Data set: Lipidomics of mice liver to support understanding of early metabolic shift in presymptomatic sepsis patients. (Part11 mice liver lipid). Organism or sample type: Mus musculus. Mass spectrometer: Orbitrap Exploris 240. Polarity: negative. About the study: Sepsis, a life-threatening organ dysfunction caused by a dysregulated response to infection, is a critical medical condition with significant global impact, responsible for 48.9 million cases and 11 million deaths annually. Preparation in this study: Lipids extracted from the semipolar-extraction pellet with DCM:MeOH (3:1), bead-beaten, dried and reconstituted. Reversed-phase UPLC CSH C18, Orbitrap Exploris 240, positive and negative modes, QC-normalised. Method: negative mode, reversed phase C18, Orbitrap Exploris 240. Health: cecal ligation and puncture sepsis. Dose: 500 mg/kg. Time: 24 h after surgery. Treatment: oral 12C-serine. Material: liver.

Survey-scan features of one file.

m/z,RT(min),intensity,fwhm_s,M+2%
227.492,7.54,1.1e5,9,-
803.484,7.55,2.7e5,8,-
377.273,7.55,1.5e5,85,-
203.074,7.56,2.3e5,14,-
936.538,7.56,2.1e5,16,-
743.544,7.56,1.8e5,9,-
803.642,7.57,2.7e5,9,-
200.644,7.57,2.4e5,9,-
200.894,7.57,1.0e5,10,-
201.071,7.59,1.9e5,12,-
449.312,7.59,6.4e4,5,-
993.486,7.60,1.4e5,14,-
200.637,7.60,1.1e5,8,-
445.084,7.60,8.6e4,8,-
855.525,7.61,3.6e5,15,-
593.121,7.61,1.8e5,9,-
873.555,7.61,1.6e5,14,-
948.500,7.61,1.5e5,20,-
565.281,7.61,9.9e4,18,-
935.527,7.61,9.7e4,7,-
758.191,7.61,8.8e4,5,-
494.244,7.62,3.6e5,16,-
836.545,7.62,2.0e5,10,-
417.207,7.62,9.5e4,9,-
445.238,7.62,7.3e4,7,-
757.190,7.63,1.1e5,4,-
816.539,7.63,5.9e4,6,-
607.329,7.64,3.3e5,10,-
465.246,7.64,1.4e5,14,-
535.288,7.64,9.5e4,5,-
871.183,7.64,9.3e4,7,-
505.051,7.64,8.5e4,6,-
507.294,7.64,6.8e4,11,-
1007.536,7.65,2.2e5,9,-
984.530,7.65,1.9e5,18,-
902.112,7.65,1.1e5,6,-
594.123,7.65,1.0e5,7,-
949.507,7.65,1.0e5,23,-
952.491,7.65,9.7e4,12,-
794.167,7.65,6.5e4,5,-
